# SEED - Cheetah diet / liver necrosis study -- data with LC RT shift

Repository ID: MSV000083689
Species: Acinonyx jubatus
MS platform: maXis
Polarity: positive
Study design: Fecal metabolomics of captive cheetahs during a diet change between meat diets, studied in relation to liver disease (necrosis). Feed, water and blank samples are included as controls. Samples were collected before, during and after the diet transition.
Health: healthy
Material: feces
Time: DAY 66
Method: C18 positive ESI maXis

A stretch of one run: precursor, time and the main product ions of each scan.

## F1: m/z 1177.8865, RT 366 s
mz_array = [339.2681, 357.2790, 358.2823, 359.2854, 375.2890, 376.2925, 767.5820, 785.5928, 786.5964];
intensity_array = [616, 10000, 2544, 360, 1783, 461, 277, 1331, 748];

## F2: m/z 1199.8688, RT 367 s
mz_array = [413.2666, 415.2820, 416.2858, 417.2886, 433.2922, 434.2965, 807.5751, 808.5778, 809.5805];
intensity_array = [630, 10000, 2585, 406, 1337, 351, 1654, 920, 226];

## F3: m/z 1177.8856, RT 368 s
mz_array = [339.2690, 355.2653, 357.2785, 358.2813, 359.2840, 373.2734, 375.2894, 376.2899, 785.5958, 786.5980];
intensity_array = [928, 457, 10000, 2673, 249, 297, 1503, 270, 526, 416];

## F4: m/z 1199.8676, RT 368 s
mz_array = [413.2665, 414.2733, 415.2829, 416.2847, 433.2932, 439.3586, 440.3587, 807.5604, 810.4246, 815.3829];
intensity_array = [4753, 1049, 10000, 1943, 1274, 905, 532, 1027, 639, 790];

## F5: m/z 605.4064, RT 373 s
mz_array = [109.1021, 165.0904, 166.0926, 209.0811, 473.3261, 489.2868, 490.2882, 496.3058, 507.2997, 511.2638];
intensity_array = [370, 10000, 1338, 458, 536, 1560, 540, 384, 1186, 375];

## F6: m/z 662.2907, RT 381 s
mz_array = [190.0855, 255.1148, 300.1471, 313.1538, 314.1580, 315.1338, 341.1507, 455.1831, 457.1956, 662.2890];
intensity_array = [720, 1116, 724, 10000, 2473, 1077, 1006, 1039, 1597, 2015];

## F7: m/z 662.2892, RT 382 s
mz_array = [190.0855, 255.1132, 300.1470, 313.1549, 314.1577, 315.1349, 341.1500, 455.1810, 457.1974, 662.2901];
intensity_array = [652, 1276, 747, 10000, 2302, 985, 1178, 1522, 1677, 1769];

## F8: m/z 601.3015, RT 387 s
mz_array = [164.9234, 180.0997, 301.1513, 311.1424, 312.1479, 313.1538, 314.1580, 315.1588, 478.2351, 479.2298];
intensity_array = [367, 1969, 520, 389, 389, 10000, 1882, 629, 2070, 1105];

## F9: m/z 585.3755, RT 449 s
mz_array = [80.9473, 128.9526, 165.0911, 283.2669, 299.1353, 585.3782];
intensity_array = [363, 349, 1221, 422, 622, 10000];

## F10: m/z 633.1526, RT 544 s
mz_array = [123.0436, 137.0584, 209.0722, 355.0643, 357.0699, 358.0850, 633.1497];
intensity_array = [600, 410, 574, 532, 648, 405, 10000];

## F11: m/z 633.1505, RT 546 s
mz_array = [181.0774, 184.8865, 223.0652, 225.0548, 301.0595, 357.0703, 633.1492];
intensity_array = [732, 895, 864, 632, 488, 1239, 10000];

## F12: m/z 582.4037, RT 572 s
mz_array = [128.9551, 184.8886, 209.0781, 271.1101, 284.8138, 558.0279, 579.3518, 580.5909, 582.4015];
intensity_array = [481, 573, 357, 394, 472, 468, 609, 440, 10000];

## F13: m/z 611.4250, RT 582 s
mz_array = [97.0655, 158.9603, 237.1062, 283.2634, 383.2011, 611.4235];
intensity_array = [505, 573, 524, 709, 555, 10000];

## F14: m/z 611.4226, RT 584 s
mz_array = [107.9654, 184.8877, 193.0855, 200.9486, 209.0745, 283.2652, 609.3633, 611.4234];
intensity_array = [490, 625, 378, 378, 462, 401, 406, 10000];

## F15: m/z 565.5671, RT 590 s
mz_array = [80.9491, 281.2957, 282.2785, 283.2834, 299.3083, 309.3341, 310.3106, 311.3104, 327.3341, 563.3791];
intensity_array = [1185, 1240, 10000, 1906, 1109, 1143, 7124, 1594, 2454, 1600];

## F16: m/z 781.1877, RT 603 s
mz_array = [283.0464, 299.0558, 300.0692, 301.0621, 355.0711, 357.0713, 358.0699, 373.0997, 431.0836, 781.1851];
intensity_array = [391, 387, 331, 387, 1008, 485, 356, 397, 394, 10000];

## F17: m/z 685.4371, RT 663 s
mz_array = [107.9660, 123.0408, 137.0562, 179.0680, 181.0837, 197.0747, 683.4365, 683.4809, 683.6221, 685.4384];
intensity_array = [803, 1029, 754, 1378, 1296, 789, 1187, 754, 940, 10000];

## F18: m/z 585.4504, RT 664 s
mz_array = [124.0442, 137.0553, 181.0813, 197.0768, 251.1207, 323.1539, 339.1421, 582.3657, 583.3716, 585.4504];
intensity_array = [751, 701, 790, 656, 701, 643, 860, 2612, 1236, 10000];

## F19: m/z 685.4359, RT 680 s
mz_array = [685.3007, 685.4354];
intensity_array = [76, 10000];

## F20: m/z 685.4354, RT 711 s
mz_array = [90.9755, 158.9619, 181.0840, 195.0993, 209.0782, 216.9217, 226.9511, 237.1105, 683.3215, 685.4349];
intensity_array = [660, 1092, 410, 523, 429, 660, 1296, 370, 449, 10000];

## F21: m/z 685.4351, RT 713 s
mz_array = [90.9760, 123.0410, 137.0547, 158.9615, 216.9238, 223.0865, 226.9515, 237.1121, 683.4163, 685.4346];
intensity_array = [569, 671, 515, 714, 775, 519, 1229, 526, 519, 10000];

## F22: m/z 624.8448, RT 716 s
mz_array = [158.9635, 216.9202, 226.9514, 455.9863, 477.9802, 540.0080, 558.0211, 621.4122, 622.0286, 623.0326];
intensity_array = [750, 571, 910, 278, 323, 1168, 608, 297, 10000, 1635];

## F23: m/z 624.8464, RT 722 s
mz_array = [158.9641, 216.9211, 226.9500, 393.9619, 455.9857, 477.9900, 540.0064, 558.0182, 622.0272, 623.0311];
intensity_array = [319, 614, 889, 284, 398, 790, 1339, 375, 10000, 1692];

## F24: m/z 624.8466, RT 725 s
mz_array = [158.9633, 216.9220, 226.9488, 455.9823, 475.9877, 477.9889, 540.0060, 558.0134, 622.0273, 623.0292];
intensity_array = [623, 545, 975, 306, 271, 671, 1117, 278, 10000, 1644];

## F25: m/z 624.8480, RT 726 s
mz_array = [90.9751, 158.9632, 216.9213, 218.9188, 226.9495, 477.9865, 540.0060, 558.0153, 622.0271, 623.0319];
intensity_array = [322, 576, 856, 312, 854, 377, 1001, 498, 10000, 1515];

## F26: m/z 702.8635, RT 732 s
mz_array = [90.9757, 158.9635, 226.9512, 227.9546, 294.9390, 362.9261, 430.9124];
intensity_array = [458, 2935, 10000, 357, 327, 1127, 443];
